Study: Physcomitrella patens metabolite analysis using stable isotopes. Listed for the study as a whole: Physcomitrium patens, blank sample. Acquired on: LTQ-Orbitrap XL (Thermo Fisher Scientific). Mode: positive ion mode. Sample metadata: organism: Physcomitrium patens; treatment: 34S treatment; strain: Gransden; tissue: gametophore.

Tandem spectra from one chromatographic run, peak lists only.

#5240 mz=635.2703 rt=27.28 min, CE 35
468.208 ... 8; 617.227 ... 100;
618.242 ... 29

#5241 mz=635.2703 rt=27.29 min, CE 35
469.206 ... 5; 618.204 ... 100

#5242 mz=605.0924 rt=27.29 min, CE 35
303.109 ... 9; 411.121 ... 6;
437.090 ... 7; 587.121 ... 100

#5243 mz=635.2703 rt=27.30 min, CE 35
470.301 ... 5; 619.190 ... 100

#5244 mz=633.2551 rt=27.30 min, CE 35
396.251 ... 4; 587.222 ... 14;
605.203 ... 44; 615.188 ... 100

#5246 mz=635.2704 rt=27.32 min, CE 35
468.192 ... 8; 617.235 ... 100;
618.264 ... 32

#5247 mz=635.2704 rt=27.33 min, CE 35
469.210 ... 5; 618.203 ... 100

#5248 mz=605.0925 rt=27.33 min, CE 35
303.103 ... 7; 411.156 ... 7;
437.040 ... 7; 587.146 ... 100

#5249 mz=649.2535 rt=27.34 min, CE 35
347.205 ... 5; 440.229 ... 4;
484.108 ... 100; 486.314 ... 7;
512.149 ... 20; 613.167 ... 9;
617.200 ... 8; 631.165 ... 44

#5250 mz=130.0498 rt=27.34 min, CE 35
83.966 ... 100

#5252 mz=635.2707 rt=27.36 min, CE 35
468.222 ... 9; 617.261 ... 100;
618.244 ... 29

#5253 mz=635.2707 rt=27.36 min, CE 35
469.312 ... 6; 617.695 ... 13;
618.313 ... 100

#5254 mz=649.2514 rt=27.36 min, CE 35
347.190 ... 6; 440.193 ... 4;
484.177 ... 100; 486.104 ... 7;
512.110 ... 15; 613.185 ... 7;
617.237 ... 6; 631.151 ... 33

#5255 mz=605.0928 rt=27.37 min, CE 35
303.155 ... 5; 411.192 ... 8;
437.140 ... 8; 587.128 ... 100

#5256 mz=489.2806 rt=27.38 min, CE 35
342.251 ... 9; 384.137 ... 14;
471.273 ... 100

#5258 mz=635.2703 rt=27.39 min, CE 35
468.198 ... 8; 617.237 ... 100;
618.219 ... 29

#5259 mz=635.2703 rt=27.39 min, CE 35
469.235 ... 6; 618.183 ... 100

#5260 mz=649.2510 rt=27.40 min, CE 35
347.208 ... 5; 428.171 ... 4;
484.147 ... 100; 486.167 ... 7;
512.156 ... 14; 605.172 ... 5;
613.164 ... 8; 617.273 ... 4;
631.140 ... 33

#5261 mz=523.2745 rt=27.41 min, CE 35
203.204 ... 7; 221.232 ... 8;
239.185 ... 12; 257.048 ... 100;
274.969 ... 29; 451.141 ... 4;
469.102 ... 10; 479.191 ... 7;
486.506 ... 16; 487.292 ... 12;
503.885 ... 13; 504.491 ... 60;
505.094 ... 66; 514.008 ... 8

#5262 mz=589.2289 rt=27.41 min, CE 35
421.120 ... 10; 437.163 ... 14;
463.146 ... 5; 571.200 ... 100

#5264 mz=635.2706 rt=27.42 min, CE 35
468.169 ... 9; 615.249 ... 5;
617.199 ... 100; 618.287 ... 32

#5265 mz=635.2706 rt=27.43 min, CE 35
469.188 ... 6; 618.202 ... 100

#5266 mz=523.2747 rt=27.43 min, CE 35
221.160 ... 4; 239.134 ... 11;
257.052 ... 95; 275.120 ... 17;
468.949 ... 7; 479.264 ... 13;
486.957 ... 24; 504.171 ... 35;
504.967 ... 100; 513.599 ... 10

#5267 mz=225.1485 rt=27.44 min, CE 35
107.089 ... 4; 109.009 ... 30;
123.029 ... 19; 139.099 ... 9;
149.036 ... 9; 165.080 ... 28;
167.098 ... 91; 179.127 ... 7;
183.110 ... 34; 189.134 ... 11;
207.128 ... 100; 208.191 ... 7;
209.089 ... 67; 210.996 ... 9

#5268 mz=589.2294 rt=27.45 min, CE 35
421.108 ... 10; 437.166 ... 20;
463.143 ... 8; 571.185 ... 100

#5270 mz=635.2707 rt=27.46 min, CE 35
468.174 ... 9; 615.235 ... 5;
617.196 ... 100; 618.227 ... 30

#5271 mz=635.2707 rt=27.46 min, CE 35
469.257 ... 6; 618.259 ... 100

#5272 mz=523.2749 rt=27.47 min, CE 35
239.223 ... 6; 257.099 ... 64;
274.999 ... 17; 413.165 ... 4;
460.881 ... 5; 468.910 ... 9;
479.062 ... 16; 486.595 ... 12;
487.266 ... 8; 504.088 ... 22;
504.933 ... 100; 513.754 ... 12

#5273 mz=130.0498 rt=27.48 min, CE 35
83.982 ... 100

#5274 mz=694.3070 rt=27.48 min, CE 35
266.119 ... 9; 281.298 ... 5;
323.301 ... 11; 341.111 ... 8;
410.081 ... 10; 428.139 ... 46;
446.249 ... 40; 528.135 ... 10;
553.335 ... 8; 570.626 ... 6;
571.259 ... 10; 589.135 ... 100;
632.035 ... 6; 650.304 ... 21;
676.094 ... 45

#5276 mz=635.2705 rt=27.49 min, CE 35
468.186 ... 9; 615.251 ... 8;
617.197 ... 100; 618.242 ... 30

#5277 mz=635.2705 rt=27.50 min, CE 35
469.194 ... 6; 618.205 ... 100

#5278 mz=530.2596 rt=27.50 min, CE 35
185.100 ... 5; 187.227 ... 13;
211.114 ... 5; 229.209 ... 4;
247.153 ... 100; 263.970 ... 8;
284.161 ... 10; 458.937 ... 5;
477.084 ... 9; 494.097 ... 5;
495.026 ... 8; 512.075 ... 29;
513.215 ... 6; 520.904 ... 5

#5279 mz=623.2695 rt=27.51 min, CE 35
339.339 ... 8; 357.171 ... 38;
374.239 ... 5; 375.206 ... 38;
460.244 ... 7; 486.258 ... 5;
579.299 ... 6; 587.284 ... 9;
604.665 ... 40; 605.311 ... 100;
613.867 ... 7

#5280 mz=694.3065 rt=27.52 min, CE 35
253.151 ... 6; 266.088 ... 5;
281.199 ... 12; 305.330 ... 6;
323.316 ... 7; 341.124 ... 11;
410.256 ... 10; 428.157 ... 79;
446.127 ... 44; 528.342 ... 5;
553.347 ... 9; 565.301 ... 4;
571.246 ... 23; 589.215 ... 100;
632.277 ... 6; 649.111 ... 6;
650.307 ... 14; 658.283 ... 5;
666.118 ... 8; 675.539 ... 27;
676.285 ... 64; 684.676 ... 10;
685.285 ... 9

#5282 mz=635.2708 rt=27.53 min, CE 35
468.222 ... 9; 498.214 ... 4;
605.193 ... 6; 615.205 ... 11;
616.613 ... 18; 617.293 ... 100;
618.310 ... 37

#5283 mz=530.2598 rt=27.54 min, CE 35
187.129 ... 8; 247.185 ... 100;
263.720 ... 8; 284.114 ... 8;
477.042 ... 10; 494.445 ... 8;
512.192 ... 25; 521.289 ... 6

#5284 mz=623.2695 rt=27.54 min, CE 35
301.233 ... 5; 339.284 ... 6;
357.181 ... 45; 375.194 ... 48;
587.222 ... 8; 604.384 ... 13;
605.219 ... 100; 613.757 ... 5

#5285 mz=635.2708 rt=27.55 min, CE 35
469.292 ... 5; 618.169 ... 100

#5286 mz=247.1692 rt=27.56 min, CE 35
119.129 ... 8; 133.114 ... 10;
145.152 ... 4; 147.117 ... 6;
153.147 ... 4; 173.098 ... 17;
175.201 ... 8; 177.152 ... 7;
185.140 ... 27; 187.167 ... 100;
191.137 ... 17; 201.182 ... 16;
205.112 ... 7; 211.164 ... 45;
229.143 ... 61

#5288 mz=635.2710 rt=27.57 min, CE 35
468.168 ... 8; 498.086 ... 4;
605.314 ... 7; 615.200 ... 11;
617.150 ... 100; 618.329 ... 29

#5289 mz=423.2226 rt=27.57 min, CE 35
348.969 ... 46; 366.357 ... 12;
367.004 ... 88; 377.173 ... 4;
387.277 ... 5; 395.158 ... 100;
396.211 ... 20; 405.090 ... 62;
406.273 ... 10; 408.717 ... 5;
414.331 ... 10

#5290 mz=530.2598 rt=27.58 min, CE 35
185.203 ... 4; 187.211 ... 9;
229.125 ... 4; 247.147 ... 100;
263.963 ... 7; 265.059 ... 4;
284.080 ... 4; 476.814 ... 5;
494.835 ... 8; 512.143 ... 21;
512.888 ... 5; 520.935 ... 9

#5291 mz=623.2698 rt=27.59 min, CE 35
311.300 ... 4; 339.159 ... 13;
357.169 ... 53; 375.157 ... 53;
579.259 ... 5; 587.106 ... 11;
604.490 ... 16; 605.190 ... 100;
613.995 ... 4

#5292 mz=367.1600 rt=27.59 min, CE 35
271.228 ... 6; 331.086 ... 12;
348.959 ... 100; 357.980 ... 8

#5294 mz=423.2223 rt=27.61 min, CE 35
349.129 ... 26; 366.322 ... 13;
366.952 ... 100; 395.116 ... 11;
404.212 ... 8; 405.114 ... 14;
406.169 ... 10

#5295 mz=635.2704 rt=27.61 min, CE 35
468.213 ... 8; 617.195 ... 100

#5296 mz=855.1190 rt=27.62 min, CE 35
337.061 ... 4; 395.142 ... 5;
419.123 ... 28; 420.129 ... 5;
421.140 ... 26; 422.190 ... 5;
437.162 ... 12; 445.075 ... 6;
703.150 ... 4; 811.214 ... 10;
812.135 ... 5; 827.192 ... 4;
837.177 ... 100; 838.240 ... 42

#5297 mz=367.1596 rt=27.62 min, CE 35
231.212 ... 4; 271.196 ... 23;
272.290 ... 5; 330.940 ... 14;
349.136 ... 100; 353.195 ... 4;
357.681 ... 15; 358.286 ... 4

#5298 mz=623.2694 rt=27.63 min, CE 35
339.268 ... 5; 357.171 ... 26;
375.293 ... 23; 486.187 ... 4;
587.111 ... 6; 605.116 ... 100

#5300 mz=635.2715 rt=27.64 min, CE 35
468.171 ... 11; 480.212 ... 5;
498.193 ... 6; 605.164 ... 15;
606.226 ... 5; 615.201 ... 19;
616.581 ... 22; 617.285 ... 100;
618.217 ... 39
